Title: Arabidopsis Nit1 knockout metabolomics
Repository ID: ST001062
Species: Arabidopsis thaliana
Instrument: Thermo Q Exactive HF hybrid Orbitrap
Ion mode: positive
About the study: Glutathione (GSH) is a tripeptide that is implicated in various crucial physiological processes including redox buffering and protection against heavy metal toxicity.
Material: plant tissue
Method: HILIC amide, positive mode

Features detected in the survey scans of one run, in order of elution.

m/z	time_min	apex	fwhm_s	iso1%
87.0744	5.58	2.6e6	4	-
428.1556	5.59	5.8e6	6	22
88.0821	5.59	2.8e6	4	-
245.1498	5.59	1.3e6	5	-
320.1344	5.60	1.2e6	4	-
87.8497	5.60	9.0e5	2	-
461.1443	5.60	8.1e5	3	-
112.0871	5.60	5.1e6	3	-
129.1023	5.60	2.7e6	26	-
412.0325	5.60	2.4e6	3	-
396.0585	5.60	1.1e6	3	-
538.1327	5.61	3.1e6	5	-
374.0766	5.61	2.1e6	3	-
185.1651	5.61	1.5e6	3	-
212.0234	5.61	1.2e6	3	-
312.1292	5.61	1.1e6	4	-
208.0689	5.61	9.2e5	4	-
385.1244	5.61	8.6e5	3	-
303.0845	5.63	6.6e6	3	13
158.0813	5.63	5.4e6	3	-
156.1133	5.63	4.6e6	3	8
287.1104	5.63	2.7e6	3	-
229.1073	5.63	1.5e6	3	-
368.1920	5.63	1.3e6	4	-
363.0690	5.63	1.7e6	4	20
179.0739	5.63	1.1e6	3	-
298.1152	5.63	9.3e5	4	-
445.1474	5.63	8.7e5	2	-
118.0863	5.64	1.5e6	7	-
386.1449	5.64	1.5e6	3	-
345.1299	5.64	1.2e6	3	-
556.2391	5.64	8.8e5	4	32
161.0632	5.64	8.1e5	3	-
501.1608	5.64	7.8e5	4	-
444.2444	5.65	8.7e5	4	23
466.2934	5.66	3.2e6	4	27
113.0476	5.66	3.0e6	2	-
219.1529	5.66	2.9e6	3	-
102.1279	5.66	2.6e6	9	-
92.0370	5.66	1.2e6	5	-
430.1569	5.66	1.0e6	3	9
584.2335	5.66	8.7e5	3	35
268.1039	5.66	1.1e6	3	-
338.1237	5.66	9.8e5	3	-
611.2200	5.67	1.4e6	2	24
134.0326	5.67	1.1e6	3	-
500.1770	5.67	9.5e5	5	-
140.1554	5.67	8.5e5	4	-
113.0476	5.68	4.4e6	4	4
224.0912	5.68	3.8e6	3	-
95.0241	5.68	1.6e6	4	-
150.0066	5.68	1.5e6	3	-
94.0401	5.68	8.5e5	3	-
614.2448	5.69	8.6e5	2	30
170.1038	5.69	8.5e5	3	-
568.2505	5.70	2.9e6	2	26
452.1302	5.70	1.8e6	2	-
306.0758	5.70	8.3e5	2	-
74.0601	5.70	1.5e6	1	-
120.1021	5.70	1.3e6	8	-
439.1967	5.70	1.2e6	4	41
457.2073	5.71	4.7e6	6	25
191.1432	5.71	1.9e6	3	-
208.0641	5.71	1.4e6	2	-
163.0397	5.71	1.3e6	2	-
490.2288	5.71	1.2e6	4	-
225.1487	5.71	1.1e6	3	-
250.1288	5.72	5.8e6	5	14
113.0234	5.72	2.2e6	4	-
474.2339	5.72	1.4e6	3	28
237.1125	5.72	1.3e6	4	15
318.1553	5.72	7.8e5	3	-
74.0602	5.72	5.1e6	3	2
114.0374	5.72	4.4e6	3	-
309.0829	5.72	1.7e6	3	-
504.1574	5.72	1.2e6	3	-
85.5242	5.72	1.1e6	3	-
473.2024	5.72	1.0e6	4	21
209.1539	5.72	1.0e6	5	12
291.0724	5.72	7.7e5	3	-
616.0863	5.73	5.2e6	3	22
163.0401	5.73	3.2e6	3	-
422.0612	5.73	2.9e6	3	15
82.0652	5.73	2.2e6	3	-
294.1009	5.73	1.8e6	3	-
87.0264	5.73	1.5e6	3	-
422.1661	5.73	1.1e6	3	-
81.0216	5.73	1.1e6	3	-
212.0590	5.73	9.8e5	3	-
178.0358	5.73	8.3e5	4	-
404.0506	5.73	8.3e5	3	-
100.0759	5.74	6.9e6	4	-
130.0687	5.74	1.4e6	4	-
160.0759	5.75	5.6e6	4	8
118.0653	5.75	1.9e6	3	-
158.0814	5.76	6.4e6	5	-
272.1132	5.76	2.0e6	4	14
479.1190	5.76	9.6e5	3	23
595.1665	5.76	7.7e5	3	29
113.0711	5.77	6.5e6	3	5
137.0269	5.77	6.2e6	7	5
119.0163	5.78	1.7e6	5	6
463.1239	5.78	1.7e6	3	24
170.1177	5.78	1.6e6	27	-
317.0659	5.78	8.1e5	3	23
305.0871	5.79	5.3e6	4	13
143.0341	5.79	2.6e6	4	7
133.0801	5.79	9.7e5	3	-
235.1193	5.79	1.3e6	3	11
835.5336	5.79	7.8e5	3	43
388.1607	5.80	4.9e6	3	16
573.4885	5.80	4.0e6	3	38
575.5042	5.80	3.5e6	3	41
343.0887	5.80	2.8e6	3	12
631.2771	5.80	2.4e6	3	32
850.5448	5.80	1.5e6	3	51
852.5594	5.80	1.3e6	3	44
833.5185	5.80	7.9e5	3	49
116.1072	5.80	7.7e5	3	-
119.0163	5.82	1.4e6	3	-
262.1191	5.82	1.0e6	3	12
225.0761	5.83	5.2e6	3	13
425.0850	5.83	2.4e6	3	20
490.2290	5.83	1.2e6	3	25
156.1134	5.83	4.9e6	5	-
538.1329	5.83	1.6e6	3	-
409.1111	5.83	1.5e6	3	19
338.1239	5.83	9.2e5	3	18
161.0923	5.84	6.6e6	3	7
160.0970	5.84	3.7e6	1	-
312.1083	5.84	2.6e6	4	17
152.0742	5.84	2.5e6	3	5
144.0657	5.84	2.0e6	3	8
455.1892	5.85	3.0e6	3	19
214.0777	5.85	9.0e5	12	-
339.1417	5.85	8.0e5	3	-
214.0804	5.85	7.8e5	9	-
102.1279	5.86	2.1e6	5	-
350.0643	5.86	8.8e5	3	20
111.0918	5.86	8.4e5	14	-
144.9823	5.86	2.1e6	14	-
277.1286	5.86	1.3e6	6	12
220.1369	5.86	1.2e6	5	10
116.0708	5.86	9.7e5	23	-
382.1899	5.87	1.5e6	3	18
146.9805	5.87	1.0e6	13	-
501.1875	5.87	9.5e5	3	28
379.0795	5.88	1.8e6	4	17
61.0399	5.88	1.2e6	38	-
254.1251	5.88	8.6e5	3	-
134.0635	5.88	7.9e5	6	-
358.1500	5.89	3.0e6	5	19
172.0970	5.89	2.9e6	4	9
118.0653	5.89	1.8e6	2	-
314.0921	5.89	1.5e6	3	10
339.1080	5.90	8.1e5	5	18
158.0814	5.90	6.2e6	4	-
374.1450	5.90	9.3e5	4	16
102.0915	5.90	8.6e5	6	-
130.0501	5.91	3.3e6	47	-
165.0946	5.91	2.5e6	3	12
102.1279	5.91	1.9e6	4	-
327.1478	5.91	1.1e6	3	-
156.1133	5.92	5.3e6	8	-
287.0552	5.92	2.8e6	2	14
552.2082	5.92	2.5e6	2	30
66.1280	5.92	2.4e6	3	-
147.0765	5.92	1.9e6	10	-
633.1223	5.92	1.6e6	4	29
298.1501	5.92	1.2e6	14	-
66.1291	5.92	1.0e6	2	-
367.1689	5.92	8.8e5	4	20
148.7888	5.92	8.3e5	3	-
158.0813	5.93	6.3e6	11	-
433.1134	5.93	5.9e6	2	25
385.1244	5.93	1.3e6	5	17
424.1819	5.93	9.8e5	3	17
186.0223	5.93	8.3e5	2	-
236.1316	5.94	1.2e6	3	-
305.1500	5.94	9.3e5	3	28
175.0391	5.94	5.3e6	4	12
703.1489	5.94	3.8e6	3	37
147.0442	5.94	2.8e6	4	12
719.1227	5.94	2.1e6	4	31
340.0792	5.94	1.8e6	4	-
91.0543	5.94	1.6e6	4	-
219.1161	5.94	8.4e5	3	-
88.0758	5.95	6.7e6	4	-
130.0500	5.95	2.7e6	4	-
359.1172	5.95	1.9e6	5	15
148.0606	5.95	1.2e6	6	-
409.0900	5.95	1.1e6	2	-
354.1762	5.96	4.3e6	3	18
130.0652	5.97	3.9e6	1	-
119.0493	5.97	1.7e6	3	-
437.0786	5.97	9.1e5	2	-
175.1442	5.97	8.5e5	3	-
147.0475	5.97	5.7e6	3	6
383.1277	5.97	4.1e6	2	20
381.1119	5.97	3.6e6	2	17
500.1555	5.97	3.4e6	2	26
175.1483	5.97	2.7e6	3	12
366.1012	5.97	2.7e6	2	-
558.1910	5.97	2.4e6	2	29
344.1027	5.97	2.0e6	2	-
84.0445	5.97	1.7e6	68	-
365.0931	5.97	1.6e6	2	-
325.1398	5.97	1.5e6	2	-
380.1037	5.97	1.5e6	2	-
381.2024	5.97	1.3e6	2	24
245.1862	5.97	1.3e6	2	-
219.0590	5.97	1.2e6	2	-
396.1381	5.97	1.1e6	2	-
92.0370	5.97	9.6e5	2	-
119.0527	5.97	9.4e5	4	-
165.0582	5.98	6.6e6	3	8
496.1060	5.98	3.7e6	2	24
479.0793	5.98	3.5e6	2	23
478.2129	5.98	2.3e6	2	-
221.0845	5.98	2.3e6	2	6
118.0652	5.98	2.1e6	10	-
386.1450	5.98	1.5e6	9	-
99.7784	5.98	1.3e6	2	-
188.1283	5.98	9.0e5	27	-
99.7805	5.98	8.3e5	2	-
448.2024	5.99	1.1e6	2	-
236.1396	5.99	8.3e5	3	-
232.1199	5.99	1.1e6	14	-
117.0573	6.00	9.1e5	2	-
528.1802	6.00	8.0e5	3	-
483.1220	6.01	3.6e6	3	16
449.0687	6.01	3.3e6	2	19
377.1459	6.01	2.4e6	3	23
418.1918	6.01	2.2e6	2	30
189.0482	6.01	1.7e6	3	-
174.0374	6.01	1.3e6	3	-
92.2759	6.01	9.5e5	2	-
208.0571	6.01	8.8e5	3	-
190.0560	6.01	8.3e5	2	-
162.0373	6.01	7.8e5	2	-
485.1658	6.02	4.5e6	3	22
355.1868	6.02	2.7e6	2	17
351.1014	6.02	2.3e6	2	18
470.1451	6.02	2.1e6	2	32
498.1697	6.02	1.8e6	2	26
350.0935	6.02	1.3e6	3	-
321.1446	6.02	1.1e6	6	19
388.1809	6.02	8.6e5	2	-
432.1504	6.02	7.9e5	3	-
498.0930	6.02	4.6e6	2	20
418.1362	6.02	1.4e6	3	27
90.0915	6.03	2.3e6	3	-
328.0886	6.03	2.0e6	3	14
156.1133	6.04	5.1e6	4	-
387.1398	6.04	2.6e6	2	16
234.0988	6.04	2.1e6	2	11
388.1242	6.04	2.0e6	3	15
407.0678	6.04	1.3e6	5	-
502.1925	6.05	2.8e6	3	27
141.0869	6.05	2.5e6	3	-
102.1279	6.05	1.8e6	9	-
139.0839	6.05	1.0e6	4	-
408.0698	6.05	1.0e6	2	-
530.2245	6.05	8.2e5	3	24
523.1218	6.06	6.6e6	3	27
156.1133	6.06	4.5e6	5	-
507.1479	6.06	4.0e6	3	31
367.1691	6.06	2.1e6	4	26
206.1212	6.06	8.9e5	2	-
168.0769	6.07	9.4e5	3	-
719.1228	6.07	9.1e5	4	23
130.0500	6.08	2.8e6	14	-
190.0501	6.08	2.6e6	2	12
363.0691	6.08	1.5e6	6	-
325.1034	6.08	1.3e6	2	-
333.0410	6.08	9.6e5	6	-
160.1333	6.09	1.8e6	2	-
516.1804	6.09	1.6e6	3	34
158.0272	6.10	4.8e6	15	-
418.1363	6.11	4.9e6	3	18
589.1902	6.11	1.4e6	3	28
148.0606	6.11	1.0e6	11	-
355.0795	6.11	8.7e5	3	19
568.2610	6.11	8.3e5	2	24
102.1279	6.11	1.7e6	2	-
262.1191	6.11	1.4e6	2	-
348.2750	6.11	1.4e6	4	22
319.0795	6.11	1.2e6	4	16
140.0345	6.11	1.1e6	3	-
234.0989	6.11	1.0e6	2	11
381.0952	6.11	1.0e6	4	16
540.1275	6.12	3.1e6	5	28
60.0559	6.12	3.0e6	1	-
472.1613	6.12	2.2e6	5	26
356.1345	6.12	2.1e6	2	18
170.0927	6.12	1.9e6	3	9
563.1700	6.12	1.4e6	2	28
374.0853	6.12	1.3e6	4	17
153.0409	6.12	1.2e6	3	-
92.0370	6.12	1.2e6	2	-
261.0950	6.12	1.2e6	5	-
360.1658	6.12	1.0e6	4	20
581.1808	6.12	9.9e5	2	31
340.1431	6.12	9.6e5	2	-
524.1535	6.12	8.7e5	4	24
277.1186	6.12	8.1e5	2	-
342.1356	6.12	8.0e5	3	30
487.1929	6.13	1.2e6	2	24
174.1371	6.13	1.0e6	3	-
333.1561	6.13	9.7e5	3	26
118.0976	6.14	1.6e6	3	-
587.1744	6.15	1.3e6	2	-
566.2451	6.15	9.6e5	2	26
502.1715	6.16	2.0e6	5	27
561.2198	6.16	1.9e6	2	32
102.1279	6.16	1.7e6	3	11
471.1438	6.16	1.5e6	3	-
146.1654	6.16	1.1e6	3	-
417.1332	6.16	9.9e5	2	-
497.0902	6.16	9.0e5	2	28
277.0688	6.17	1.8e6	6	9
118.0864	6.17	1.8e6	15	-
120.1021	6.17	1.5e6	2	-
270.1550	6.18	1.0e6	2	-
413.1028	6.19	4.3e6	2	-
608.1591	6.19	3.4e6	1	-
378.1398	6.19	1.3e6	2	18
242.1253	6.19	8.2e5	2	-
374.1449	6.20	5.4e6	3	19
422.1624	6.21	2.3e6	2	-
159.1242	6.22	1.3e6	2	-
199.4624	6.23	3.9e6	5	-
642.4037	6.23	1.2e6	5	-
86.0602	6.23	8.3e5	3	-
87.0683	6.23	4.4e6	3	-
114.0915	6.23	4.3e6	5	-
192.7517	6.23	4.2e6	5	-
400.7406	6.23	2.2e6	4	-
781.2352	6.23	1.4e6	2	-
65.1302	6.23	8.4e5	5	-
196.8237	6.24	4.1e6	3	-
152.0377	6.24	3.9e6	4	-
195.3087	6.24	3.6e6	3	-
395.1121	6.24	2.6e6	3	-
195.3136	6.24	2.5e6	4	-
196.8190	6.24	2.4e6	5	-
98.0288	6.24	2.0e6	4	-
388.9949	6.24	2.0e6	2	-
67.2054	6.24	2.0e6	4	-
65.1292	6.24	2.0e6	3	-
98.0308	6.24	1.8e6	4	-
381.8364	6.24	1.7e6	5	-
98.2789	6.24	1.3e6	5	-
389.0086	6.24	9.4e5	2	-
146.5418	6.24	8.4e5	4	-
215.0867	6.25	3.5e6	5	-
400.7479	6.25	2.0e6	5	-
98.2771	6.25	1.5e6	5	-
138.0222	6.25	8.9e5	5	-
216.0857	6.26	4.9e6	8	-
178.1264	6.26	4.8e6	3	-
196.0111	6.27	3.3e6	5	-
199.4589	6.29	2.4e6	7	-
364.1239	6.29	1.9e6	2	-
384.1866	6.29	1.7e6	2	-
283.1324	6.29	1.0e6	11	-
239.1126	6.30	4.4e6	4	15
145.0496	6.30	1.1e6	2	-
85.0285	6.30	9.7e5	3	-
195.3089	6.30	8.4e5	2	-
256.1392	6.31	7.0e6	4	10
473.2022	6.31	1.0e6	3	-
428.1776	6.31	8.6e5	2	-
199.1887	6.32	1.2e6	31	-
196.1117	6.32	9.8e5	5	-
150.0551	6.33	5.0e6	3	9
168.0657	6.33	2.8e6	3	-
118.0863	6.33	1.9e6	4	-
507.1645	6.33	1.7e6	3	22
299.1275	6.33	8.7e5	7	-
487.1927	6.34	5.8e6	2	20
151.0789	6.34	3.8e6	4	-
313.1320	6.34	3.1e6	4	11
164.1283	6.34	2.4e6	5	-
326.1270	6.34	1.1e6	4	-
61.0399	6.34	9.9e5	28	-
508.1886	6.34	8.7e5	3	-
215.1505	6.35	3.5e6	3	13
197.1731	6.35	1.9e6	32	-
205.1008	6.35	4.9e6	3	-
408.1155	6.36	5.5e6	2	17
400.1574	6.36	1.8e6	3	-
231.1340	6.36	8.2e5	3	-
207.1381	6.37	1.9e6	2	14
473.2023	6.37	1.3e6	3	26
180.1020	6.37	1.0e6	3	-
92.0370	6.37	9.7e5	5	-
803.2157	6.37	8.4e5	4	25
608.1594	6.38	6.7e6	6	21
218.0460	6.38	3.5e6	15	-
